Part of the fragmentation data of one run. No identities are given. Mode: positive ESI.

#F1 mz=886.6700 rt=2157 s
227.200 : 10000; 228.203 : 6386; 229.206 : 1648

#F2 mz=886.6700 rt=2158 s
227.251 : 10000; 228.253 : 5992; 229.241 : 1382; 271.335 : 232; 359.395 : 526; 360.432 : 349; 799.819 : 582; 868.892 : 679; 869.912 : 782

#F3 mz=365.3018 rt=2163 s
99.134 : 1724; 109.149 : 3777; 111.131 : 2169; 123.076 : 5597; 137.164 : 3335; 139.128 : 3242; 165.162 : 1965; 169.218 : 1711; 189.239 : 1431; 195.190 : 2098; 225.167 : 2639; 295.363 : 3236; 304.680 : 1434; 305.342 : 4797; 307.342 : 6931; 309.338 : 6030; 329.393 : 10000

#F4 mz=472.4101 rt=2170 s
191.111 : 424; 204.189 : 493; 248.278 : 1146; 271.292 : 391; 299.249 : 381; 319.007 : 372; 322.235 : 362; 327.067 : 307; 328.377 : 1230; 341.321 : 351; 351.294 : 345; 357.654 : 385; 371.398 : 552; 386.341 : 3118; 387.287 : 2200; 388.328 : 546; 399.481 : 545; 411.058 : 367; 412.439 : 1759; 413.335 : 690; 415.429 : 1226; 416.475 : 1987; 417.490 : 1431; 430.667 : 450; 434.460 : 325; 437.530 : 1351; 440.511 : 531; 442.057 : 491; 453.767 : 802; 455.474 : 10000; 456.531 : 332; 463.831 : 980

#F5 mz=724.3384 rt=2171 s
309.341 : 414; 508.682 : 334; 533.736 : 432; 561.650 : 436; 583.790 : 1050; 584.509 : 447; 592.925 : 321; 599.789 : 2032; 600.775 : 597; 603.754 : 1064; 608.567 : 505; 623.639 : 377; 625.733 : 7578; 626.681 : 3853; 629.770 : 1915; 630.716 : 10000; 631.498 : 409; 639.618 : 805; 643.624 : 386; 661.431 : 447; 663.761 : 768; 664.679 : 396; 665.767 : 639; 666.708 : 1143; 679.595 : 2134; 680.883 : 391; 681.751 : 1765; 687.865 : 331; 688.705 : 360; 689.630 : 657; 691.667 : 3457; 692.735 : 2295; 693.622 : 498; 705.826 : 1761; 706.682 : 3484; 707.659 : 2129

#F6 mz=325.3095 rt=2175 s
70.104 : 10000; 138.143 : 239; 185.221 : 482; 194.085 : 291; 199.253 : 365; 214.121 : 662; 215.196 : 253; 238.286 : 481; 250.309 : 262; 253.307 : 343; 259.252 : 843; 259.983 : 201; 266.272 : 1416; 278.761 : 265; 282.229 : 410; 284.316 : 2192; 291.333 : 524

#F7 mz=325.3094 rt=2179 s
98.977 : 864; 106.973 : 477; 113.043 : 457; 127.111 : 398; 144.001 : 523; 165.084 : 1276; 226.215 : 2156; 227.134 : 1904; 241.253 : 751; 241.954 : 778; 249.296 : 898; 255.148 : 10000; 280.339 : 3589; 281.282 : 552; 284.950 : 555; 308.161 : 1316

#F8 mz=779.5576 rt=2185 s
337.390 : 1025; 339.364 : 1521; 387.448 : 1133; 451.453 : 1090; 497.721 : 1286; 574.004 : 1210; 577.010 : 1129; 593.738 : 1108; 594.811 : 1582; 633.732 : 914; 635.666 : 991; 638.734 : 1299; 655.123 : 1435; 655.908 : 1407; 660.003 : 1104; 664.711 : 2540; 667.462 : 721; 679.235 : 905; 681.813 : 4295; 693.794 : 862; 694.795 : 2586; 705.766 : 1380; 707.850 : 1197; 716.203 : 1572; 717.135 : 961; 719.703 : 3541; 720.617 : 3979; 721.370 : 1706; 722.127 : 1371; 736.895 : 1222; 743.856 : 776; 747.814 : 773; 750.220 : 1453; 760.863 : 2109; 761.832 : 10000; 762.796 : 3615

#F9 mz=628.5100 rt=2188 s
123.117 : 279; 456.392 : 1027; 473.382 : 309; 475.398 : 234; 499.399 : 659; 501.414 : 483; 512.455 : 644; 542.453 : 10000; 598.515 : 616; 610.503 : 1283; 628.514 : 5151

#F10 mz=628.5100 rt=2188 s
376.371 : 204; 473.517 : 974; 474.523 : 456; 475.528 : 1052; 488.564 : 315; 501.551 : 560; 512.624 : 224; 516.553 : 503; 542.586 : 10000; 543.316 : 420; 598.712 : 4001; 610.678 : 3108; 611.657 : 594; 613.664 : 270

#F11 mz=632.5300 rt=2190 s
434.515 : 709; 463.519 : 407; 477.559 : 840; 489.670 : 397; 502.562 : 210; 517.661 : 264; 518.619 : 2074; 519.604 : 8315; 520.609 : 10000; 544.671 : 273; 545.682 : 666; 546.673 : 1310; 602.852 : 313; 614.779 : 261; 616.743 : 208; 617.765 : 211

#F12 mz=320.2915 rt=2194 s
124.119 : 4316; 191.205 : 3398; 206.986 : 3186; 213.888 : 2177; 218.256 : 3281; 227.031 : 3391; 229.020 : 3076; 233.289 : 2583; 264.318 : 10000; 274.268 : 3813; 283.343 : 1637; 285.230 : 4954; 290.320 : 1532

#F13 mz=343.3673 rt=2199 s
107.058 : 3307; 123.161 : 2898; 240.233 : 5105; 259.205 : 8430; 283.915 : 3467; 299.312 : 7759; 312.295 : 10000

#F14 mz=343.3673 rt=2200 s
137.869 : 1180; 147.157 : 1329; 149.192 : 1311; 156.947 : 784; 177.189 : 935; 181.875 : 624; 186.199 : 646; 194.816 : 848; 200.967 : 715; 206.791 : 637; 213.223 : 858; 218.955 : 729; 221.255 : 2252; 223.207 : 1063; 228.946 : 814; 243.140 : 4373; 254.949 : 864; 258.240 : 627; 259.303 : 10000; 260.199 : 1829; 261.314 : 2106; 267.137 : 1016; 286.358 : 2001; 296.300 : 645; 301.224 : 1331; 308.177 : 1003; 311.376 : 4614; 313.285 : 3193

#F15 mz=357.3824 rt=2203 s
130.143 : 1535; 176.135 : 1461; 184.205 : 10000; 185.209 : 2417; 188.200 : 2715; 212.237 : 9367; 219.953 : 1757; 240.268 : 2747; 284.332 : 2498; 285.335 : 1869; 301.328 : 3370; 312.321 : 3052; 338.334 : 2015; 338.376 : 3781; 340.112 : 1677

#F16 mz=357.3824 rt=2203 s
103.089 : 961; 135.118 : 1873; 143.147 : 1801; 147.113 : 1411; 163.164 : 2441; 171.134 : 1582; 175.141 : 1656; 184.236 : 9014; 193.776 : 1473; 201.202 : 981; 257.313 : 2184; 268.203 : 2651; 269.164 : 1055; 269.896 : 1030; 294.212 : 2041; 296.330 : 1967; 297.361 : 1207; 298.358 : 10000; 299.259 : 1426; 300.877 : 5444; 325.915 : 3040; 329.681 : 3054; 338.774 : 7266; 340.405 : 3115; 343.404 : 2261; 355.856 : 6157

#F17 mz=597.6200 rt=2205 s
201.203 : 561; 231.261 : 250; 249.239 : 225; 251.224 : 1099; 341.289 : 781; 475.520 : 810; 487.526 : 2338; 489.525 : 4346; 505.509 : 3679; 578.927 : 352; 579.604 : 10000; 580.633 : 512

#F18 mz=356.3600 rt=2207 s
104.132 : 1862; 184.225 : 4050; 184.974 : 721; 213.158 : 510; 244.303 : 426; 255.004 : 718; 257.302 : 714; 268.220 : 1597; 273.203 : 336; 281.326 : 345; 298.371 : 1660; 301.368 : 1659; 313.283 : 757; 314.345 : 1520; 320.326 : 768; 329.338 : 501; 339.377 : 10000; 340.380 : 814; 347.726 : 666

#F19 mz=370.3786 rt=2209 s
111.099 : 244; 129.117 : 502; 147.115 : 901; 177.223 : 304; 195.118 : 959; 241.171 : 980; 245.229 : 430; 253.076 : 269; 259.235 : 3462; 287.329 : 318; 295.138 : 657; 296.323 : 296; 311.098 : 594; 313.295 : 397; 315.315 : 728; 329.112 : 5879; 330.038 : 594; 335.396 : 1381; 353.377 : 8921; 354.292 : 981; 355.187 : 10000

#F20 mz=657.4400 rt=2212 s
283.344 : 874; 381.323 : 1117; 387.407 : 1281; 412.490 : 1185; 440.467 : 1311; 485.672 : 1717; 489.436 : 890; 517.457 : 1340; 527.489 : 899; 531.975 : 1301; 536.694 : 916; 537.703 : 7210; 541.644 : 1705; 545.736 : 1117; 555.591 : 4236; 556.710 : 2725; 557.495 : 1117; 559.700 : 2721; 571.718 : 1267; 572.632 : 2751; 592.816 : 928; 594.477 : 1021; 597.441 : 3854; 598.503 : 7283; 599.670 : 2776; 600.664 : 1669; 601.639 : 2931; 611.694 : 2874; 612.992 : 2988; 620.861 : 1621; 621.863 : 889; 624.727 : 900; 628.649 : 1113; 639.492 : 10000; 640.541 : 8725; 646.790 : 1278

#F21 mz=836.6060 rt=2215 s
227.272 : 10000; 227.898 : 1399; 487.458 : 479; 749.860 : 214; 777.889 : 322; 818.817 : 271; 819.826 : 2390

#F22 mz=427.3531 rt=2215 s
129.124 : 1993; 171.084 : 364; 183.234 : 2167; 184.191 : 838; 185.160 : 1815; 217.264 : 843; 233.291 : 580; 241.247 : 430; 267.277 : 629; 269.275 : 10000; 271.253 : 505; 287.191 : 2339; 295.177 : 333; 297.328 : 623; 315.322 : 3365; 323.392 : 451; 325.398 : 479; 327.357 : 1483; 337.415 : 341; 339.361 : 325; 342.416 : 632; 353.429 : 825; 369.356 : 807; 370.406 : 504; 380.883 : 315; 382.662 : 1232; 383.444 : 666; 385.335 : 648; 391.426 : 751; 395.336 : 445; 397.356 : 606; 409.501 : 7878; 410.468 : 3268; 419.236 : 343

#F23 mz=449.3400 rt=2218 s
109.142 : 257; 151.160 : 293; 179.146 : 321; 207.244 : 243; 239.228 : 310; 319.358 : 294; 349.423 : 212; 351.433 : 202; 361.416 : 301; 364.194 : 385; 387.376 : 210; 390.710 : 295; 392.483 : 285; 393.423 : 490; 404.489 : 285; 405.459 : 506; 413.479 : 1107; 421.502 : 306; 431.493 : 10000; 432.489 : 967; 433.312 : 317; 447.426 : 565

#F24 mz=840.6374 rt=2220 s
227.256 : 10000; 227.876 : 1299; 271.327 : 373; 359.444 : 453; 655.917 : 209; 823.918 : 563

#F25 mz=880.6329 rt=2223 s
111.044 : 253; 171.137 : 2003; 227.200 : 10000; 283.262 : 2137

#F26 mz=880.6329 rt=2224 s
227.966 : 4263; 287.276 : 405; 359.381 : 397; 431.465 : 563; 475.562 : 206; 487.564 : 277; 513.592 : 285; 543.565 : 635; 544.762 : 213; 545.779 : 367; 575.654 : 269; 587.723 : 358; 596.687 : 207; 619.703 : 200; 681.805 : 514; 721.769 : 214; 793.706 : 844; 795.744 : 583; 806.805 : 220; 819.758 : 340; 820.856 : 501; 821.944 : 334; 822.757 : 232; 830.692 : 219; 844.806 : 328; 854.561 : 220; 862.569 : 1517; 863.842 : 10000

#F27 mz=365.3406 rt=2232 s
95.085 : 4573; 97.101 : 3118; 109.065 : 1389; 109.101 : 7593; 111.080 : 1249; 111.117 : 3062; 113.059 : 10000; 121.101 : 1449; 123.080 : 3250; 123.117 : 6743; 127.075 : 2749; 135.116 : 1514; 137.096 : 3499; 137.132 : 6182; 141.091 : 2976; 149.132 : 1143; 151.112 : 1923; 151.148 : 4614; 155.106 : 2812; 165.127 : 1654; 165.163 : 2500; 169.122 : 1897; 179.143 : 1764; 179.179 : 1530; 183.138 : 1287; 193.158 : 1472; 193.194 : 1331; 197.153 : 1772; 207.174 : 1220; 221.190 : 1240; 265.252 : 1420; 294.279 : 5044; 295.282 : 2080; 319.336 : 2108; 347.329 : 2346; 365.337 : 5879

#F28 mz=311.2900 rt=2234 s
135.166 : 1971; 139.164 : 4143; 154.024 : 2191; 169.211 : 2220; 185.226 : 3062; 186.116 : 1293; 198.180 : 1220; 223.212 : 1628; 239.302 : 1765; 254.712 : 1876; 267.145 : 1783; 294.363 : 10000

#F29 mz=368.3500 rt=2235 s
95.085 : 538; 97.101 : 536; 98.059 : 209; 99.044 : 229; 109.101 : 856; 110.104 : 207; 111.117 : 381; 123.116 : 463; 125.096 : 220; 137.132 : 216; 149.132 : 456; 150.135 : 246; 151.148 : 203; 270.315 : 954; 322.345 : 763; 323.330 : 1740; 340.356 : 2248; 350.341 : 10000

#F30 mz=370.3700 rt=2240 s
95.085 : 250; 97.101 : 212; 100.039 : 339; 102.091 : 417; 109.101 : 245; 111.117 : 229; 116.968 : 392; 118.050 : 1378; 195.035 : 2751; 296.331 : 299; 310.346 : 353; 325.329 : 402; 340.357 : 784; 352.357 : 10000

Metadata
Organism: Homo sapiens
Instrument: LTQ Orbitrap Velos
Material: primary human airway epithelial cells
Method: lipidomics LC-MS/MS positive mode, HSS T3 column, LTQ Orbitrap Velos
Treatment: icMERS-CoV infection
Time: 36 h
Project: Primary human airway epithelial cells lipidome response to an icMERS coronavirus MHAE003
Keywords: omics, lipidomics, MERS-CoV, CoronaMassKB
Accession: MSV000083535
